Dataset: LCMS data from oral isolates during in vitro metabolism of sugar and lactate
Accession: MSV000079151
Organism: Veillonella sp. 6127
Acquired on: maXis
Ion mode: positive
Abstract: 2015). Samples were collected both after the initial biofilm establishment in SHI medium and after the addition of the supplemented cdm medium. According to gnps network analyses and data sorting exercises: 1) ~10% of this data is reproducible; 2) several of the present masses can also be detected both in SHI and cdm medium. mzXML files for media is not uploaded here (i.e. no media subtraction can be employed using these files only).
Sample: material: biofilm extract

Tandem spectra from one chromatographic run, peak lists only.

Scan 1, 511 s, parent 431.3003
120.0796 = 10%
136.9207 = 13%
137.9262 = 10%
158.9047 = 12%
172.9421 = 12%
177.1788 = 16%
190.9521 = 12%
226.9265 = 12%
258.9170 = 12%
277.2202 = 11%
300.1035 = 13%
303.2352 = 11%
313.1996 = 10%
313.9044 = 18%
336.9459 = 13%
344.1736 = 10%
353.1403 = 11%
360.1496 = 12%
364.1338 = 14%
379.1883 = 14%
405.7099 = 11%
431.2952 = 100%

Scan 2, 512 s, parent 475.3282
164.0561 = 55%
180.9444 = 46%
207.1069 = 50%
220.8696 = 67%
232.2035 = 61%
238.8799 = 47%
245.8727 = 64%
247.9617 = 51%
299.0873 = 68%
321.8559 = 46%
371.8723 = 52%
378.1465 = 60%
387.9579 = 65%
395.9166 = 54%
415.1726 = 50%
430.3698 = 78%
432.1370 = 64%
448.0448 = 65%
453.0760 = 100%
455.1455 = 58%
473.1699 = 48%
473.3301 = 50%

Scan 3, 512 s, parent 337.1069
135.1149 = 7%
151.1077 = 7%
153.1623 = 6%
157.1010 = 7%
187.1432 = 7%
204.8733 = 7%
211.0984 = 12%
214.0028 = 6%
225.1492 = 7%
229.1061 = 9%
247.1245 = 14%
259.1669 = 6%
265.1376 = 6%
277.0148 = 6%
285.2467 = 6%
291.2202 = 6%
299.2492 = 7%
301.1457 = 6%
304.6960 = 9%
317.2084 = 6%
334.1862 = 6%
337.1037 = 100%

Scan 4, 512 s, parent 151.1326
120.0796 = 10%
134.0961 = 31%
135.1040 = 100%
136.1064 = 19%
151.1312 = 27%

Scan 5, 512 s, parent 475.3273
188.0345 = 8%
202.1421 = 8%
217.0736 = 9%
247.0788 = 9%
266.9912 = 9%
305.1235 = 8%
307.1326 = 8%
339.9738 = 9%
367.1897 = 11%
369.0875 = 8%
395.7068 = 8%
410.0306 = 8%
415.2254 = 10%
418.3335 = 11%
423.2365 = 8%
428.2792 = 10%
431.0720 = 8%
432.1594 = 11%
434.9951 = 10%
472.3262 = 9%
473.3172 = 8%
475.3221 = 100%

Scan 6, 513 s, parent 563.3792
173.0809 = 10%
196.9637 = 13%
226.9505 = 11%
273.1760 = 11%
274.9782 = 11%
292.8800 = 17%
311.1251 = 10%
314.1689 = 10%
325.1671 = 9%
349.7415 = 17%
370.8943 = 9%
432.5111 = 10%
438.9293 = 13%
451.1929 = 10%
466.1524 = 13%
484.0851 = 13%
489.8911 = 23%
503.1725 = 12%
506.5218 = 9%
541.0649 = 10%
561.7998 = 12%
563.3743 = 100%

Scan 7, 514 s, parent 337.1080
140.9152 = 9%
184.9254 = 11%
187.1458 = 9%
202.9634 = 8%
211.1099 = 9%
217.0393 = 10%
229.0449 = 7%
237.1482 = 8%
259.1633 = 8%
265.1310 = 11%
276.2302 = 9%
279.2185 = 8%
283.1195 = 11%
289.2164 = 11%
293.2137 = 9%
293.2546 = 9%
297.1424 = 8%
301.2112 = 9%
302.9268 = 12%
319.2277 = 9%
335.2110 = 12%
337.1048 = 100%

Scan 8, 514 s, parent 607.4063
160.9255 = 13%
193.9143 = 11%
209.0072 = 11%
253.1183 = 11%
254.9263 = 17%
261.9487 = 11%
331.0138 = 11%
334.8521 = 11%
358.8853 = 10%
402.3735 = 15%
414.8887 = 11%
440.8951 = 11%
454.8015 = 17%
520.2202 = 12%
521.5693 = 13%
532.2130 = 13%
539.8247 = 13%
541.1017 = 13%
551.6895 = 11%
565.0117 = 12%
565.1442 = 11%
607.4026 = 100%

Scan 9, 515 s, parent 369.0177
113.9658 = 51%
120.9753 = 56%
204.9558 = 50%
229.9192 = 62%
230.8798 = 58%
247.9382 = 95%
247.9930 = 55%
291.9439 = 62%
292.9309 = 55%
298.8911 = 57%
309.1972 = 57%
328.9978 = 66%
332.9465 = 56%
333.9444 = 60%
335.0815 = 69%
338.9176 = 57%
345.1192 = 54%
348.0090 = 71%
348.9997 = 62%
349.0365 = 51%
355.1475 = 53%
366.2947 = 100%

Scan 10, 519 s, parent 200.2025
101.9493 = 14%
112.9356 = 14%
113.9382 = 12%
115.0072 = 13%
128.9456 = 16%
129.9759 = 12%
132.0946 = 12%
140.9602 = 13%
145.0176 = 13%
148.0676 = 17%
150.9512 = 14%
156.0849 = 12%
158.1555 = 13%
158.9613 = 22%
165.0850 = 16%
176.9723 = 11%
177.0173 = 14%
177.9798 = 12%
178.0382 = 13%
186.0972 = 16%
187.0996 = 19%
200.2009 = 100%

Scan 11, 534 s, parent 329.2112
111.1157 = 12%
149.0622 = 10%
167.0778 = 12%
214.9238 = 10%
227.1454 = 11%
232.0790 = 11%
233.0867 = 11%
249.9149 = 13%
260.1578 = 13%
264.9076 = 12%
285.9665 = 11%
286.3065 = 11%
287.2434 = 14%
289.1540 = 100%
290.1543 = 14%
291.0369 = 12%
298.1726 = 13%
302.1550 = 10%
307.1657 = 41%
311.1848 = 11%
327.1940 = 14%
329.2103 = 34%

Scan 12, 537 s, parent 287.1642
95.0868 = 15%
124.9988 = 12%
136.9347 = 16%
147.1175 = 13%
171.0786 = 14%
178.9050 = 12%
180.9552 = 13%
185.1286 = 14%
194.1030 = 14%
194.9440 = 14%
210.1396 = 14%
219.1664 = 11%
220.9022 = 13%
233.0928 = 11%
245.1541 = 13%
253.0869 = 11%
258.2298 = 13%
262.0907 = 14%
271.1405 = 13%
285.1863 = 23%
285.2741 = 19%
287.1619 = 100%

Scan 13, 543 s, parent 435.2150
99.9804 = 10%
146.9823 = 11%
221.0533 = 13%
291.2068 = 11%
317.2206 = 13%
320.2300 = 11%
321.1103 = 12%
321.1429 = 100%
321.3100 = 12%
339.1121 = 15%
341.0499 = 13%
343.0817 = 13%
355.1741 = 11%
357.1722 = 14%
367.9033 = 11%
372.3639 = 11%
403.0527 = 16%
405.0890 = 16%
412.0845 = 11%
419.0381 = 12%
426.4814 = 11%
435.2107 = 37%

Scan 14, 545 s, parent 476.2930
194.9995 = 28%
251.1844 = 32%
258.1747 = 26%
313.2733 = 26%
345.9297 = 26%
351.1248 = 29%
363.0562 = 27%
387.1468 = 41%
405.1588 = 100%
406.1628 = 73%
410.1660 = 33%
415.2215 = 47%
423.1680 = 27%
424.1419 = 27%
428.1769 = 48%
431.2514 = 31%
433.2352 = 51%
446.9545 = 30%
452.2081 = 26%
455.1457 = 29%
465.3025 = 45%
474.2931 = 28%

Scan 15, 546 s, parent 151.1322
106.0661 = 5%
107.0699 = 4%
120.0795 = 13%
132.0031 = 6%
134.0957 = 44%
135.1035 = 100%
136.1064 = 11%
151.1310 = 29%

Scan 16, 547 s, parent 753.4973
121.0693 = 10%
129.0518 = 19%
130.0530 = 13%
290.9418 = 11%
294.1278 = 16%
305.8783 = 15%
317.9831 = 13%
443.3768 = 12%
474.1574 = 10%
567.8680 = 12%
600.1118 = 11%
603.0405 = 11%
607.0007 = 11%
648.2173 = 12%
662.0674 = 10%
668.8287 = 10%
674.3937 = 13%
685.4470 = 11%
713.0054 = 15%
740.8741 = 11%
751.9933 = 10%
753.4960 = 100%

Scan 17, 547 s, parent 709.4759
135.0062 = 14%
240.9112 = 14%
257.1204 = 12%
279.1620 = 10%
314.8677 = 10%
349.2280 = 10%
363.2532 = 9%
386.2742 = 10%
390.2959 = 12%
458.2502 = 10%
490.9576 = 9%
530.3049 = 9%
537.0679 = 12%
579.7670 = 12%
587.0640 = 10%
611.9827 = 9%
644.0128 = 10%
676.7576 = 10%
695.0886 = 10%
706.9760 = 11%
707.2882 = 10%
709.4661 = 100%

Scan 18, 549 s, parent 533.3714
103.0401 = 76%
104.1075 = 81%
135.0039 = 68%
221.0382 = 93%
293.1695 = 93%
349.2317 = 87%
363.2001 = 100%
366.8199 = 85%
383.1904 = 69%
388.1618 = 68%
389.1898 = 82%
392.2976 = 85%
417.0116 = 97%
431.0265 = 71%
449.8580 = 91%
460.0541 = 90%
460.1864 = 100%
468.6698 = 87%
494.1731 = 81%
496.9464 = 91%
521.1150 = 81%
531.3458 = 82%

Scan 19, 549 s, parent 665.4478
104.1035 = 14%
203.0060 = 10%
210.1943 = 12%
247.9210 = 11%
249.1477 = 12%
251.0519 = 11%
271.0945 = 10%
291.9100 = 11%
315.9669 = 15%
343.2294 = 10%
405.1489 = 10%
423.1668 = 10%
500.3239 = 10%
529.7872 = 11%
572.5823 = 10%
572.9634 = 10%
579.1538 = 10%
619.2672 = 14%
629.3455 = 10%
659.4482 = 11%
662.4226 = 13%
665.4436 = 100%

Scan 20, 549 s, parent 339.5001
153.0564 = 69%
169.1058 = 72%
188.9170 = 54%
210.9683 = 55%
221.8496 = 54%
234.9834 = 42%
244.9063 = 56%
265.1376 = 84%
294.8382 = 67%
296.2939 = 40%
299.8140 = 72%
301.2112 = 39%
302.2310 = 46%
306.1185 = 87%
311.1952 = 45%
313.2055 = 51%
319.1232 = 62%
320.2156 = 37%
324.1916 = 57%
331.2131 = 69%
337.2345 = 47%
337.9695 = 100%

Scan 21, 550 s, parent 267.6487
118.9157 = 38%
125.0054 = 46%
136.9317 = 38%
137.0977 = 48%
146.9967 = 39%
153.0687 = 45%
156.0899 = 37%
157.0511 = 43%
162.9453 = 48%
164.0255 = 52%
167.0649 = 38%
172.9553 = 44%
173.0258 = 54%
184.0745 = 100%
198.9714 = 36%
211.1129 = 35%
216.9768 = 38%
221.2217 = 44%
222.9240 = 38%
233.0805 = 36%
241.0995 = 40%
262.1196 = 55%

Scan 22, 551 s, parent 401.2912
115.9631 = 8%
117.9583 = 18%
145.0152 = 9%
190.9686 = 9%
242.9698 = 10%
247.9304 = 12%
262.9160 = 9%
310.9320 = 11%
325.9929 = 10%
339.9848 = 9%
347.9906 = 13%
356.9839 = 9%
358.1582 = 10%
358.9899 = 11%
359.1457 = 9%
360.9890 = 10%
367.0041 = 15%
378.0105 = 18%
381.0429 = 9%
387.0138 = 9%
388.0050 = 9%
401.2861 = 100%

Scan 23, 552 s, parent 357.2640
107.0851 = 18%
117.0738 = 16%
181.0194 = 17%
197.0140 = 19%
205.0613 = 20%
209.1310 = 22%
211.0291 = 16%
215.1076 = 18%
220.9376 = 17%
237.1302 = 17%
252.2769 = 22%
254.0026 = 19%
269.8769 = 16%
311.1883 = 22%
315.0090 = 22%
323.0675 = 19%
337.1797 = 21%
341.2251 = 26%
351.0006 = 16%
354.9115 = 19%
355.1703 = 18%
357.2632 = 100%

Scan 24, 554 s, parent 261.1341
101.9461 = 52%
105.0335 = 92%
105.0696 = 86%
114.9474 = 59%
117.0113 = 81%
128.0634 = 86%
140.9200 = 87%
179.9632 = 70%
185.0849 = 97%
187.9308 = 84%
195.0745 = 92%
199.9635 = 52%
202.1619 = 56%
217.1879 = 76%
221.8645 = 62%
233.9534 = 63%
240.9576 = 92%
245.1867 = 84%
248.9561 = 76%
259.0547 = 97%
259.0899 = 60%
259.1284 = 100%

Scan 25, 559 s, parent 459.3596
117.9389 = 2%
163.0787 = 3%
211.0173 = 3%
247.9399 = 3%
257.0535 = 3%
317.1781 = 3%
335.1838 = 2%
339.2841 = 3%
360.0515 = 3%
390.1917 = 3%
392.2997 = 3%
401.2368 = 3%
414.8565 = 3%
419.1074 = 3%
419.2528 = 7%
426.9829 = 2%
431.3696 = 2%
434.2762 = 2%
438.1167 = 3%
456.2748 = 3%
456.7719 = 3%
459.3546 = 100%

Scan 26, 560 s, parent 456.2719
99.9844 = 14%
223.1292 = 11%
233.1627 = 12%
247.0351 = 13%
256.0430 = 11%
296.2034 = 11%
326.1728 = 10%
329.2025 = 10%
375.1957 = 11%
375.6971 = 12%
384.2158 = 11%
385.0901 = 14%
392.8301 = 13%
393.1536 = 14%
394.2988 = 11%
396.1069 = 11%
408.2676 = 16%
411.2043 = 11%
421.3145 = 15%
426.4896 = 10%
436.0573 = 13%
456.2685 = 100%

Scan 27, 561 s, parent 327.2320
105.0723 = 34%
149.1283 = 34%
154.9384 = 27%
179.9713 = 31%
239.0554 = 30%
244.9126 = 42%
249.9401 = 43%
250.9227 = 23%
270.9373 = 38%
272.0453 = 28%
274.9618 = 27%
281.0073 = 30%
285.1896 = 30%
285.2758 = 61%
286.3036 = 40%
288.1582 = 23%
303.1799 = 23%
304.7065 = 31%
313.1539 = 28%
325.1707 = 23%
325.2118 = 100%
325.2673 = 41%

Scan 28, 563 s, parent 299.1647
111.1157 = 8%
121.1002 = 8%
124.1170 = 7%
131.0855 = 9%
161.1327 = 10%
204.1049 = 8%
206.9494 = 8%
216.9299 = 7%
217.1146 = 7%
239.1474 = 7%
239.2364 = 11%
240.0934 = 7%
258.2545 = 8%
258.2797 = 7%
261.1303 = 7%
261.2503 = 8%
267.0140 = 8%
270.1778 = 8%
271.9701 = 8%
281.1874 = 7%
295.0843 = 7%
299.1613 = 100%

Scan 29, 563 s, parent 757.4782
257.1364 = 7%
287.1458 = 7%
299.2733 = 7%
315.2386 = 7%
344.8976 = 6%
414.7348 = 5%
423.2528 = 5%
462.2851 = 6%
466.2387 = 6%
467.3050 = 6%
588.1399 = 6%
588.4584 = 7%
615.4043 = 6%
617.9693 = 6%
644.0034 = 5%
649.7941 = 7%
654.8618 = 7%
686.8858 = 5%
719.3059 = 7%
733.3475 = 5%
755.5175 = 5%
757.4691 = 100%

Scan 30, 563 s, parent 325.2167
109.1046 = 13%
161.1327 = 13%
211.0579 = 8%
213.1651 = 15%
225.1253 = 11%
230.9192 = 15%
267.2742 = 9%
277.0844 = 8%
283.2636 = 6%
285.1850 = 15%
285.2791 = 6%
286.2896 = 10%
288.2426 = 6%
290.8502 = 7%
293.1491 = 11%
302.9857 = 8%
305.2556 = 8%
306.2230 = 8%
310.2200 = 8%
310.3114 = 10%
323.1966 = 27%
325.2128 = 100%

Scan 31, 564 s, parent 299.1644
103.0725 = 9%
112.1250 = 9%
112.9906 = 12%
178.9315 = 11%
189.0429 = 10%
203.1025 = 10%
214.9588 = 11%
218.0952 = 11%
225.1271 = 11%
229.0631 = 11%
238.2376 = 13%
246.2287 = 11%
249.1007 = 10%
257.2423 = 17%
258.2755 = 18%
259.2810 = 12%
261.1828 = 9%
281.1541 = 13%
282.1996 = 12%
290.1659 = 13%
297.2294 = 9%
299.1617 = 100%

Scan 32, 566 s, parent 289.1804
121.1025 = 6%
124.9989 = 7%
136.9334 = 8%
163.1423 = 14%
177.0280 = 9%
183.0467 = 6%
185.0934 = 10%
196.9415 = 10%
209.9608 = 6%
211.9061 = 8%
226.1598 = 8%
243.1717 = 7%
269.2236 = 7%
270.1924 = 7%
271.2421 = 9%
271.9834 = 7%
274.9816 = 8%
278.1058 = 7%
287.1915 = 9%
287.2380 = 13%
287.3312 = 7%
289.1761 = 100%

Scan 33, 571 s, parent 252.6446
100.9899 = 18%
108.0884 = 15%
118.9193 = 38%
136.9318 = 100%
150.1308 = 24%
154.9394 = 65%
172.9547 = 22%
174.9422 = 27%
174.9896 = 18%
175.9730 = 17%
181.0650 = 16%
190.9664 = 19%
191.1771 = 22%
193.9207 = 17%
193.9616 = 16%
196.9358 = 16%
197.9565 = 16%
216.9769 = 16%
217.0985 = 21%
228.9307 = 19%
237.2312 = 18%
248.1343 = 20%

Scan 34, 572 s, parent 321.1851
144.0200 = 13%
157.1236 = 10%
159.0779 = 10%
162.9212 = 11%
163.1449 = 13%
165.0697 = 12%
187.1460 = 11%
194.9079 = 11%
195.1191 = 12%
210.8528 = 10%
217.1558 = 10%
219.1104 = 10%
226.9236 = 10%
273.2550 = 12%
286.1416 = 12%
292.2333 = 10%
301.2169 = 13%
302.8474 = 9%
303.2249 = 11%
319.0665 = 10%
319.2123 = 13%
321.1805 = 100%

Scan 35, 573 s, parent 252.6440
102.9295 = 14%
118.9204 = 50%
119.0851 = 11%
120.9229 = 11%
120.9404 = 12%
136.0860 = 13%
136.1185 = 12%
136.9294 = 100%
154.9393 = 19%
156.9479 = 11%
165.0876 = 12%
168.9558 = 11%
172.9526 = 13%
183.1382 = 11%
184.9499 = 12%
188.0264 = 13%
190.9620 = 23%
191.1794 = 32%
192.9567 = 11%
205.1298 = 13%
209.1109 = 15%
228.9788 = 23%

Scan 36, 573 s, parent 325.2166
119.0894 = 8%
145.1002 = 10%
166.9004 = 10%
184.0767 = 8%
234.9255 = 15%
240.0997 = 10%
263.2292 = 8%
266.9588 = 10%
267.2743 = 10%
285.1896 = 8%
285.2750 = 15%
285.3140 = 8%
287.2468 = 9%
287.9654 = 8%
296.1897 = 8%
297.9699 = 10%
298.9260 = 10%
304.2898 = 8%
307.9354 = 8%
323.1980 = 16%
323.2444 = 8%
325.2138 = 100%

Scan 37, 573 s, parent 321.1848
97.0706 = 52%
107.0831 = 51%
136.9254 = 49%
161.9599 = 46%
189.1633 = 52%
191.1062 = 43%
198.1442 = 69%
213.1710 = 64%
253.1470 = 67%
257.2218 = 49%
259.2310 = 53%
263.2422 = 41%
270.3251 = 65%
274.9981 = 52%
275.2324 = 61%
277.0951 = 56%
278.1821 = 56%
290.1617 = 60%
291.1049 = 65%
297.8875 = 63%
301.2191 = 100%
303.2282 = 80%

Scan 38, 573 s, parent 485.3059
145.9980 = 9%
146.9847 = 10%
183.1167 = 9%
293.1356 = 8%
316.0874 = 9%
341.0570 = 8%
346.1000 = 8%
365.3082 = 8%
377.1952 = 9%
405.1771 = 9%
414.2407 = 10%
427.2583 = 18%
428.2600 = 10%
429.7306 = 9%
437.2175 = 8%
443.2258 = 11%
445.2672 = 100%
446.2723 = 10%
456.7776 = 9%
458.9579 = 9%
461.2346 = 24%
483.1917 = 9%

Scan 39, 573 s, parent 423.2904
95.0867 = 6%
105.0356 = 5%
118.9201 = 5%
164.9904 = 5%
204.9360 = 5%
221.0590 = 5%
221.9268 = 6%
249.8992 = 5%
254.9996 = 5%
261.1346 = 6%
266.1822 = 5%
313.2051 = 5%
317.2100 = 5%
322.1406 = 7%
322.2382 = 5%
337.2222 = 9%
359.2132 = 5%
368.0942 = 6%
399.2899 = 5%
405.2092 = 5%
409.6601 = 5%
421.2299 = 100%

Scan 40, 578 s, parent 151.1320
120.0810 = 19%
134.0962 = 35%
135.1039 = 100%
136.1061 = 17%
151.1313 = 19%

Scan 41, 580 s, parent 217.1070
105.0723 = 7%
115.0584 = 7%
132.9009 = 8%
146.9678 = 8%
160.0809 = 10%
161.1377 = 9%
164.1020 = 11%
169.0800 = 14%
173.0756 = 12%
173.0966 = 8%
176.9749 = 9%
183.1139 = 8%
185.0096 = 9%
185.0987 = 15%
187.0860 = 12%
193.0009 = 8%
194.0668 = 12%
194.1057 = 10%
195.0857 = 11%
202.1308 = 10%
203.1422 = 12%
217.1039 = 100%

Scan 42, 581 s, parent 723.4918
243.9417 = 20%
338.1488 = 22%
348.8302 = 22%
359.9343 = 24%
365.1295 = 32%
366.1313 = 18%
381.1068 = 100%
382.1205 = 39%
383.1051 = 21%
386.8376 = 21%
400.9059 = 22%
411.1274 = 19%
420.2202 = 23%
428.1061 = 22%
445.1008 = 19%
499.1805 = 24%
509.1049 = 22%
643.0138 = 20%
667.3575 = 25%
681.3057 = 19%
682.8546 = 21%
721.3943 = 23%

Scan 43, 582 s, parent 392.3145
147.9514 = 24%
179.0087 = 35%
186.0910 = 23%
212.0537 = 27%
212.9792 = 26%
226.9684 = 23%
291.0945 = 22%
297.9936 = 31%
330.9942 = 25%
333.1682 = 25%
335.1728 = 26%
339.9992 = 29%
348.0018 = 46%
348.9943 = 29%
351.1609 = 22%
352.1648 = 25%
360.0127 = 27%
362.1276 = 24%
367.0143 = 23%
370.7946 = 27%
390.2987 = 35%
392.3123 = 100%

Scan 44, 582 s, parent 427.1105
91.0549 = 13%
105.0317 = 13%
160.9876 = 38%
162.1371 = 13%
163.0751 = 14%
178.9998 = 15%
197.0110 = 24%
236.9398 = 11%
243.0207 = 14%
295.0705 = 13%
319.0663 = 13%
337.2030 = 15%
341.0681 = 12%
365.1356 = 16%
366.1474 = 16%
369.0262 = 12%
371.1549 = 20%
381.0971 = 14%
381.8124 = 16%
399.0970 = 18%
423.1381 = 11%
427.1064 = 100%

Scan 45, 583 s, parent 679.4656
163.0837 = 3%
181.0517 = 4%
295.0910 = 4%
318.0255 = 4%
319.0524 = 4%
321.2206 = 4%
337.2063 = 4%
339.1939 = 8%
341.2092 = 5%
355.2226 = 5%
365.1342 = 28%
366.1394 = 9%
367.1438 = 4%
371.1626 = 5%
432.4447 = 3%
459.1026 = 5%
607.1085 = 3%
637.3388 = 5%
676.4313 = 4%
676.4728 = 4%
677.3943 = 7%
679.4573 = 100%

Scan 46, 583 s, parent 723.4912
208.1478 = 10%
228.9245 = 10%
365.1368 = 16%
366.1302 = 10%
381.1086 = 58%
382.1130 = 16%
383.1190 = 28%
383.3072 = 9%
394.3459 = 9%
421.2529 = 9%
429.9899 = 12%
436.1899 = 9%
445.1175 = 9%
495.7138 = 10%
507.1758 = 11%
632.3094 = 8%
644.0079 = 11%
647.7764 = 9%
654.2404 = 9%
706.0184 = 8%
721.3889 = 8%
723.4852 = 100%

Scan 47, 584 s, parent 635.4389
157.1310 = 3%
184.0713 = 3%
193.1779 = 3%
194.0863 = 3%
291.2339 = 4%
307.2582 = 3%
308.8895 = 3%
319.0451 = 4%
340.0766 = 3%
349.3769 = 3%
365.1318 = 18%
456.1737 = 3%
478.3313 = 3%
489.1162 = 3%
515.2214 = 4%
552.1995 = 3%
569.1115 = 3%
569.3156 = 3%
600.3314 = 3%
632.3599 = 4%
633.1358 = 3%
635.4319 = 100%

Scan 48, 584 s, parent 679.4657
332.1915 = 10%
337.1743 = 12%
338.2184 = 10%
339.2000 = 9%
341.2086 = 52%
342.2123 = 10%
361.4274 = 9%
365.1359 = 100%
366.1364 = 20%
394.3224 = 10%
398.9359 = 9%
421.2245 = 13%
482.9343 = 10%
523.2390 = 10%
529.3369 = 9%
569.2017 = 12%
607.4080 = 13%
636.1841 = 9%
656.1918 = 11%
669.7299 = 10%
677.4092 = 14%
679.4578 = 96%

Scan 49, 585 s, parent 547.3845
133.0869 = 4%
147.0885 = 3%
184.0715 = 3%
188.9280 = 3%
194.0863 = 4%
288.1685 = 3%
313.1875 = 4%
322.9818 = 3%
337.9844 = 3%
346.3926 = 3%
348.2805 = 4%
366.8811 = 4%
372.9287 = 3%
383.1517 = 3%
388.2444 = 3%
391.1953 = 4%
393.8880 = 4%
396.8995 = 6%
453.9536 = 3%
507.1135 = 3%
544.1295 = 3%
547.3792 = 100%

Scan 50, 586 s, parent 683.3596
341.2075 = 100%
342.2135 = 18%
343.2162 = 6%
365.1357 = 53%
366.1398 = 12%
679.4604 = 5%
680.4805 = 5%

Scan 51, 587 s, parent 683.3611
203.1139 = 5%
316.3104 = 4%
341.2090 = 100%
342.2132 = 21%
343.2107 = 5%
359.2292 = 5%
364.7685 = 5%
365.1317 = 82%
365.1981 = 6%
366.1324 = 5%
367.1456 = 5%
383.2023 = 5%
445.1220 = 4%
459.2010 = 5%
525.0616 = 4%
564.8420 = 4%
569.6625 = 5%
609.0916 = 6%
640.9921 = 4%
642.7115 = 5%
645.1002 = 5%
681.4182 = 5%

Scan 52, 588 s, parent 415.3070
130.0849 = 59%
150.9660 = 39%
186.0966 = 41%
270.0994 = 39%
283.9375 = 47%
302.1759 = 48%
303.2250 = 48%
327.0144 = 40%
330.9562 = 41%
342.1461 = 38%
346.1927 = 42%
350.1847 = 41%
351.3365 = 38%
353.2041 = 39%
366.2524 = 39%
371.1629 = 39%
372.1707 = 100%
391.1910 = 41%
404.7007 = 42%
413.0508 = 41%
413.2617 = 91%
413.3798 = 48%

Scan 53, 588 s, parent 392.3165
149.0258 = 54%
162.9670 = 53%
184.0632 = 57%
203.1026 = 54%
236.1758 = 69%
243.9326 = 57%
269.9425 = 55%
282.0894 = 55%
307.9949 = 67%
310.9813 = 63%
320.1553 = 54%
327.2160 = 52%
331.4090 = 60%
340.0217 = 64%
341.1787 = 57%
342.1756 = 63%
349.0081 = 71%
351.0344 = 55%
360.0077 = 60%
365.0422 = 61%
367.0260 = 61%
390.2883 = 100%

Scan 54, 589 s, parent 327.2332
95.0868 = 5%
104.9582 = 5%
105.0724 = 5%
124.1149 = 4%
153.1107 = 4%
162.0968 = 5%
214.0816 = 4%
223.1317 = 5%
227.1366 = 4%
232.9410 = 4%
251.1688 = 5%
281.1510 = 4%
285.2834 = 7%
286.2865 = 4%
291.0168 = 4%
293.1391 = 4%
296.6798 = 6%
303.2875 = 4%
307.2026 = 4%
325.2105 = 17%
325.2679 = 4%
327.2301 = 100%

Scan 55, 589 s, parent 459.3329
160.0811 = 4%
215.0261 = 4%
224.0101 = 3%
277.8770 = 3%
280.9841 = 3%
293.0573 = 3%
297.6919 = 3%
319.2018 = 3%
341.2119 = 3%
393.8644 = 3%
394.9513 = 3%
415.1933 = 2%
415.2217 = 3%
417.1177 = 4%
417.1624 = 2%
422.1689 = 3%
425.9680 = 3%
434.2267 = 2%
436.1530 = 3%
453.6993 = 3%
457.3480 = 3%
459.3271 = 100%

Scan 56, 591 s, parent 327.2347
109.1005 = 6%
110.0985 = 7%
115.0542 = 7%
125.0968 = 8%
136.9278 = 7%
145.1040 = 8%
185.1340 = 7%
188.1219 = 6%
199.1147 = 8%
210.1830 = 7%
245.9229 = 6%
257.1238 = 6%
263.1131 = 7%
269.1616 = 8%
285.2786 = 12%
287.0446 = 7%
291.0778 = 7%
293.1796 = 6%
299.1702 = 6%
309.1836 = 6%
325.2083 = 26%
327.2349 = 100%

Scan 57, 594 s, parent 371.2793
120.9754 = 40%
121.9977 = 43%
130.0917 = 51%
189.9607 = 42%
208.9038 = 41%
213.0345 = 40%
246.9225 = 75%
249.1573 = 56%
251.9262 = 42%
286.7276 = 50%
312.9286 = 55%
319.1305 = 45%
328.9923 = 45%
330.9380 = 53%
335.2927 = 63%
339.0045 = 46%
341.0358 = 58%
348.1430 = 52%
350.7991 = 40%
351.3065 = 45%
357.9964 = 52%
371.2769 = 100%

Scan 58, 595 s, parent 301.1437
100.9899 = 52%
109.0963 = 52%
129.0564 = 58%
130.0758 = 57%
159.0277 = 56%
159.0754 = 55%
160.9938 = 51%
175.1476 = 60%
188.1628 = 53%
189.1578 = 60%
197.1324 = 54%
203.1082 = 51%
209.1311 = 51%
227.1785 = 57%
231.1704 = 56%
232.1033 = 52%
247.2478 = 57%
255.1172 = 69%
256.1481 = 64%
259.2887 = 57%
283.2015 = 63%
285.2188 = 100%

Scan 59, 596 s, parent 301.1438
98.9800 = 36%
105.0683 = 42%
121.1024 = 35%
143.0948 = 50%
149.1327 = 44%
156.1049 = 35%
159.1156 = 37%
187.1133 = 38%
198.1414 = 40%
227.1455 = 39%
240.1274 = 37%
245.0856 = 65%
245.1899 = 50%
246.0695 = 39%
248.1060 = 43%
253.1502 = 39%
258.2539 = 90%
265.9453 = 52%
274.1736 = 53%
275.9031 = 55%
285.2211 = 100%
293.1696 = 35%

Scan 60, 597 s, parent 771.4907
156.9789 = 6%
220.9407 = 8%
239.1170 = 8%
287.1457 = 7%
410.9017 = 6%
494.8372 = 6%
512.4110 = 7%
527.8836 = 6%
529.4303 = 7%
541.0698 = 7%
586.1148 = 7%
595.3147 = 6%
597.2731 = 7%
603.0800 = 6%
603.4905 = 9%
643.9957 = 6%
678.8201 = 6%
695.2989 = 6%
710.2982 = 6%
745.6382 = 7%
767.4846 = 6%
771.4846 = 100%

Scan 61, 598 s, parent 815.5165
134.9970 = 8%
216.9213 = 7%
251.1561 = 7%
340.2199 = 9%
397.0542 = 8%
413.8358 = 7%
431.1094 = 7%
444.6688 = 8%
540.0057 = 8%
602.5670 = 7%
615.9677 = 7%
644.0190 = 9%
668.3763 = 7%
684.8276 = 8%
688.8384 = 8%
728.8065 = 7%
729.0536 = 8%
729.3868 = 8%
743.9819 = 7%
793.8520 = 7%
805.6823 = 9%
815.5102 = 100%

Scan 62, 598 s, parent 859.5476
131.0537 = 13%
285.1830 = 16%
301.0043 = 14%
303.9532 = 20%
331.2161 = 15%
365.1335 = 12%
458.1143 = 12%
469.2088 = 15%
519.0866 = 14%
569.8383 = 13%
608.5467 = 23%
630.3899 = 13%
632.3452 = 12%
658.4883 = 12%
723.0101 = 12%
737.2984 = 14%
772.0566 = 14%
776.6199 = 12%
782.7271 = 19%
787.9361 = 12%
836.0034 = 12%
859.5408 = 100%

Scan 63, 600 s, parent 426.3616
93.0715 = 11%
148.9457 = 11%
216.1452 = 10%
222.0844 = 10%
301.1287 = 9%
324.3231 = 15%
356.9468 = 10%
367.2713 = 9%
371.2167 = 14%
389.0056 = 10%
391.1282 = 9%
399.2105 = 10%
399.6719 = 10%
401.1813 = 10%
401.2769 = 9%
404.1485 = 10%
405.2054 = 10%
420.1707 = 10%
421.1820 = 10%
424.1667 = 10%
424.7244 = 13%
426.3562 = 100%
